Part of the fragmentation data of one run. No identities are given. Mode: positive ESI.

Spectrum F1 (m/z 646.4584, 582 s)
99.0808 / 237; 117.0900 / 562; 226.9479 / 244; 244.1613 / 265; 247.8304 / 473; 255.1562 / 254; 305.8752 / 509; 306.2060 / 244; 337.1086 / 1000; 389.2477 / 254; 505.3385 / 319; 563.3735 / 398; 564.3771 / 258; 621.4212 / 427; 628.7705 / 315

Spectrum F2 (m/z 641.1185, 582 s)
81.0311 / 129; 99.0805 / 95; 158.9646 / 172; 175.1316 / 99; 247.8318 / 125; 267.1793 / 98; 302.2173 / 134; 325.1982 / 99; 380.7551 / 119; 389.2491 / 123; 447.2966 / 132; 467.3095 / 193; 583.9005 / 99; 637.4301 / 142; 637.6920 / 98; 638.0922 / 1000; 638.4321 / 667; 638.6902 / 101; 638.7615 / 638; 639.0989 / 267; 639.3781 / 148; 639.4322 / 223

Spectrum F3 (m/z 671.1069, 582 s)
87.0456 / 51; 158.9670 / 69; 226.9502 / 328; 228.9557 / 48; 299.9862 / 50; 302.2117 / 54; 362.9156 / 59; 363.9209 / 67; 582.9128 / 51; 635.8871 / 59; 647.4379 / 218; 647.7714 / 329; 648.1113 / 1000; 648.4423 / 968; 648.7787 / 786; 649.0664 / 54; 649.1181 / 338; 649.4388 / 129; 649.7766 / 80; 668.1000 / 54; 669.0208 / 68; 669.4277 / 468

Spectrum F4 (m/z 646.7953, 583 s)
99.0799 / 350; 117.0903 / 1000; 215.1442 / 350; 226.9500 / 309; 247.8293 / 522; 267.1814 / 531; 273.1850 / 346; 313.1960 / 309; 337.1033 / 839; 360.2408 / 346; 371.2386 / 342; 389.2515 / 556; 409.2681 / 547; 447.2915 / 432; 563.3792 / 453; 621.4214 / 667; 628.4084 / 350

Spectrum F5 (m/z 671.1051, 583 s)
226.9529 / 245; 362.9308 / 55; 647.4340 / 88; 647.7733 / 62; 648.1118 / 990; 648.4444 / 1000; 648.7812 / 604; 649.1120 / 245; 649.4393 / 80; 667.4487 / 42; 667.7654 / 70; 669.4319 / 355

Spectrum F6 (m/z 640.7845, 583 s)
81.0327 / 87; 99.0810 / 87; 117.0887 / 136; 228.8177 / 133; 247.8265 / 377; 267.1784 / 174; 302.2079 / 110; 371.2380 / 102; 380.7513 / 97; 409.2656 / 110; 409.7623 / 147; 438.2967 / 128; 447.2986 / 102; 467.3105 / 90; 468.3258 / 113; 637.4439 / 242; 637.6891 / 97; 637.7674 / 112; 638.0952 / 913; 638.4279 / 1000; 638.7625 / 957; 639.0912 / 321

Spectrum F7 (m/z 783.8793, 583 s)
87.0440 / 62; 90.9760 / 32; 115.0762 / 33; 158.9654 / 31; 200.9521 / 40; 217.0790 / 43; 226.9500 / 51; 243.9413 / 62; 313.1992 / 62; 380.2365 / 30; 387.2339 / 32; 487.3238 / 43; 489.6745 / 36; 664.4542 / 32; 719.4230 / 30; 763.8496 / 57; 767.8505 / 34; 773.3677 / 40; 781.5663 / 30; 781.8832 / 54; 782.2264 / 50; 783.8761 / 1000

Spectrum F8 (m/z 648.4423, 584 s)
81.0303 / 6; 117.0904 / 6; 175.1347 / 6; 186.1225 / 8; 226.9502 / 7; 247.8293 / 7; 248.1646 / 8; 267.1743 / 5; 286.8541 / 8; 305.8716 / 8; 313.1989 / 8; 337.1039 / 29; 409.2665 / 7; 447.2935 / 7; 467.3027 / 5; 496.3344 / 6; 505.3340 / 6; 563.3846 / 6; 621.4167 / 6; 646.4338 / 10; 648.4434 / 1000

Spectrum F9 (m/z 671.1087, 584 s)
158.9663 / 51; 226.9521 / 131; 647.7609 / 75; 648.1102 / 1000; 648.4415 / 937; 648.7777 / 615; 649.1138 / 340; 649.4457 / 124; 649.7728 / 46; 669.4260 / 162; 669.5314 / 58

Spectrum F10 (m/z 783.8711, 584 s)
87.0436 / 26; 124.0845 / 24; 158.9614 / 45; 200.9524 / 20; 226.9538 / 68; 243.9416 / 34; 337.1136 / 19; 648.4602 / 23; 698.9734 / 20; 747.6847 / 19; 771.1087 / 24; 779.5507 / 19; 780.1061 / 32; 780.5287 / 30; 781.5489 / 23; 782.0226 / 23; 782.1931 / 21; 782.2444 / 30; 783.8743 / 1000

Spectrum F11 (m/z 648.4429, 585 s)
117.0905 / 10; 186.1236 / 8; 233.1754 / 6; 244.1669 / 5; 247.8290 / 9; 248.1646 / 6; 267.1767 / 8; 273.1866 / 9; 305.8715 / 9; 331.2088 / 6; 337.1051 / 29; 338.1057 / 6; 447.2956 / 6; 487.3258 / 6; 563.3793 / 7; 621.4171 / 7; 646.4489 / 10; 646.7905 / 10; 646.9400 / 6; 648.4429 / 1000

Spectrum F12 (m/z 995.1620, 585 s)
226.9493 / 195; 243.9458 / 41; 294.9353 / 45; 337.1075 / 92; 959.6489 / 126; 960.1453 / 93; 960.6655 / 1000; 961.1645 / 961; 961.6642 / 381; 962.1698 / 214; 962.6860 / 41; 963.1769 / 43; 995.1599 / 93

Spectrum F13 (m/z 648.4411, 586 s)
117.0923 / 6; 226.9506 / 7; 244.1664 / 5; 247.8309 / 11; 302.2110 / 5; 305.8698 / 6; 337.1014 / 16; 389.2542 / 6; 438.2828 / 6; 447.2914 / 6; 467.3071 / 8; 505.3350 / 5; 646.4489 / 5; 646.7862 / 7; 646.9240 / 5; 648.4418 / 1000

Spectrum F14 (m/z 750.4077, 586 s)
219.0941 / 41; 226.9526 / 81; 693.3508 / 143; 694.3552 / 71; 695.3484 / 73; 709.3771 / 1000; 710.3825 / 413; 711.3813 / 558; 712.3770 / 149; 713.3950 / 41; 747.4947 / 79; 748.4879 / 42

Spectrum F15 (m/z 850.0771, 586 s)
81.0731 / 60; 226.9513 / 219; 320.8599 / 58; 430.9187 / 67; 447.9066 / 55; 718.4857 / 81; 784.5108 / 57; 797.5436 / 70; 805.5383 / 72; 815.5569 / 94; 826.5479 / 74; 827.0714 / 214; 827.5613 / 98; 846.0771 / 107; 846.5803 / 138; 846.8793 / 62; 847.0919 / 142; 847.2339 / 78; 847.5999 / 180; 847.8793 / 62; 848.1161 / 61; 850.0721 / 1000

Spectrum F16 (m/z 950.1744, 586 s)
117.0894 / 148; 175.1338 / 193; 215.1461 / 174; 226.9506 / 398; 233.1725 / 163; 273.1845 / 241; 302.2104 / 179; 331.2397 / 184; 389.2522 / 136; 505.3313 / 255; 621.4125 / 146; 679.4542 / 150; 737.5056 / 176; 795.5458 / 145; 796.5399 / 141; 922.6411 / 134; 923.1478 / 139; 923.6463 / 162; 945.6418 / 436; 946.1382 / 1000; 946.6470 / 699; 947.1514 / 303

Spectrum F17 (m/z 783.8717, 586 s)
87.0451 / 18; 99.0799 / 30; 124.0862 / 27; 157.1203 / 23; 158.9633 / 36; 226.9211 / 21; 226.9515 / 67; 379.9164 / 19; 430.9162 / 33; 644.9180 / 19; 715.9403 / 22; 762.5060 / 22; 767.8622 / 24; 774.8616 / 19; 777.9852 / 19; 780.4622 / 22; 781.0231 / 21; 781.5255 / 29; 781.7576 / 28; 781.8678 / 39; 782.2161 / 39; 783.8716 / 1000

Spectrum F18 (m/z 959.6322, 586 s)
226.9467 / 74; 331.2127 / 36; 389.2496 / 54; 418.2976 / 31; 447.2968 / 57; 487.3263 / 28; 505.3308 / 42; 563.3911 / 31; 621.4111 / 35; 679.4619 / 34; 737.5042 / 30; 795.5320 / 47; 911.6189 / 58; 936.6401 / 75; 937.1332 / 68; 937.6142 / 25; 950.6616 / 27; 957.1598 / 113; 957.2979 / 46; 957.6615 / 58; 958.0706 / 27; 959.6382 / 1000

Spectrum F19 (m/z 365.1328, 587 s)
90.9761 / 187; 91.9602 / 9; 158.9635 / 93; 163.0732 / 8; 184.9027 / 10; 226.9519 / 101; 227.9515 / 23; 252.8541 / 9; 268.9182 / 9; 299.1034 / 11; 363.2400 / 28; 363.2917 / 10; 365.1343 / 1000

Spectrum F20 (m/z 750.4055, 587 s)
226.9484 / 117; 331.1386 / 46; 693.3506 / 147; 694.3416 / 68; 695.3511 / 86; 709.2971 / 49; 709.3757 / 1000; 710.3798 / 474; 711.3785 / 457; 712.3741 / 159; 713.3727 / 69; 747.4734 / 53; 748.4958 / 62; 750.4029 / 44

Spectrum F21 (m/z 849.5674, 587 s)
99.0800 / 58; 115.0735 / 75; 150.1352 / 42; 158.9631 / 73; 216.9198 / 56; 226.9504 / 214; 244.1704 / 39; 247.1100 / 40; 648.7808 / 46; 791.5262 / 52; 805.5248 / 82; 806.5353 / 59; 814.5316 / 47; 826.5494 / 39; 827.0768 / 65; 827.5842 / 45; 832.9567 / 41; 836.1784 / 41; 845.5723 / 80; 846.0497 / 44; 847.2488 / 52; 849.5737 / 1000

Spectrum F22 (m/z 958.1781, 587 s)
87.0449 / 128; 115.0737 / 202; 117.0910 / 113; 158.9653 / 113; 175.1303 / 130; 226.9509 / 479; 313.1967 / 125; 389.2498 / 145; 447.2896 / 147; 505.3344 / 243; 563.3765 / 334; 621.4199 / 255; 623.4271 / 104; 679.4578 / 257; 737.4932 / 245; 795.5310 / 215; 853.5928 / 196; 854.5707 / 113; 936.6343 / 383; 937.1510 / 193; 937.6259 / 223; 958.1833 / 1000

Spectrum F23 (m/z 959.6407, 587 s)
158.9680 / 40; 226.9526 / 86; 331.2028 / 22; 445.2773 / 28; 447.2935 / 38; 505.3411 / 32; 563.3769 / 24; 621.4088 / 26; 624.8431 / 25; 677.4457 / 34; 737.5004 / 33; 795.5402 / 51; 911.6295 / 21; 912.6221 / 22; 930.6136 / 23; 936.6307 / 81; 937.1366 / 89; 937.6484 / 25; 950.7009 / 25; 957.1578 / 110; 957.6716 / 83; 959.6418 / 1000

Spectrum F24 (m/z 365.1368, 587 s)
90.9766 / 86; 101.0690 / 11; 113.9807 / 10; 158.9392 / 16; 158.9638 / 165; 184.8881 / 13; 226.9509 / 176; 226.9850 / 13; 228.9979 / 11; 243.1077 / 9; 255.1986 / 9; 272.9955 / 9; 294.9387 / 8; 296.9814 / 10; 297.0765 / 9; 325.2375 / 8; 356.3087 / 8; 363.1246 / 12; 363.1953 / 8; 363.2497 / 13; 363.3735 / 13; 365.1356 / 1000

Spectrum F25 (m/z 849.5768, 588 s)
90.9759 / 69; 158.9637 / 60; 226.9512 / 164; 362.9136 / 34; 445.0698 / 32; 489.3825 / 32; 498.8969 / 61; 556.8610 / 42; 716.5897 / 34; 760.8154 / 34; 798.5245 / 34; 814.3328 / 33; 814.5187 / 70; 826.5671 / 100; 827.0722 / 82; 835.9013 / 40; 845.0412 / 42; 845.5652 / 41; 846.7695 / 37; 847.0977 / 63; 847.5958 / 78; 849.5745 / 1000

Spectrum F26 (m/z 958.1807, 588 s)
158.9642 / 162; 226.9509 / 882; 233.1741 / 184; 320.8577 / 173; 389.2588 / 255; 447.3059 / 186; 505.3296 / 329; 563.3766 / 318; 621.4194 / 211; 679.4603 / 438; 680.4586 / 211; 735.4909 / 178; 737.5060 / 373; 795.5579 / 310; 796.5435 / 277; 872.9538 / 159; 911.6125 / 153; 936.6373 / 452; 937.1398 / 479; 937.6481 / 395; 943.0457 / 156; 958.1843 / 1000

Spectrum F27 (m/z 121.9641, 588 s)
121.0874 / 67; 121.9666 / 1000; 122.0494 / 26; 122.0951 / 599

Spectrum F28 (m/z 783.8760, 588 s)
87.0428 / 19; 158.9639 / 36; 226.9508 / 114; 233.1766 / 20; 362.9412 / 21; 430.9232 / 21; 438.2942 / 26; 566.8930 / 21; 661.4469 / 30; 670.4758 / 21; 679.4509 / 22; 737.5363 / 19; 748.5536 / 27; 763.1856 / 22; 763.5215 / 24; 779.5110 / 19; 780.5220 / 31; 781.5350 / 27; 781.8746 / 30; 781.9850 / 44; 782.2091 / 52; 783.8745 / 1000

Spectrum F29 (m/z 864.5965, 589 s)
158.9641 / 181; 184.8852 / 91; 216.9234 / 82; 226.9533 / 534; 352.8926 / 83; 430.9124 / 83; 556.8627 / 74; 728.4835 / 76; 790.0522 / 69; 835.5854 / 79; 841.5858 / 69; 841.9252 / 200; 852.3510 / 72; 860.2486 / 137; 860.5737 / 299; 860.9042 / 296; 861.2498 / 175; 861.5823 / 181; 862.1277 / 88; 862.6021 / 98; 862.8568 / 74; 864.6013 / 1000

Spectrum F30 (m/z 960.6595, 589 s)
226.9541 / 10; 677.4517 / 7; 679.4553 / 6; 795.5455 / 6; 930.6288 / 7; 936.6346 / 14; 937.1414 / 25; 937.6462 / 11; 938.1368 / 6; 957.1649 / 24; 957.6783 / 30; 958.1877 / 36; 958.6942 / 41; 960.6660 / 1000

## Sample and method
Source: Homo sapiens
Instrument: maXis
Sample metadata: material: feces
Project: Danone fermentation study
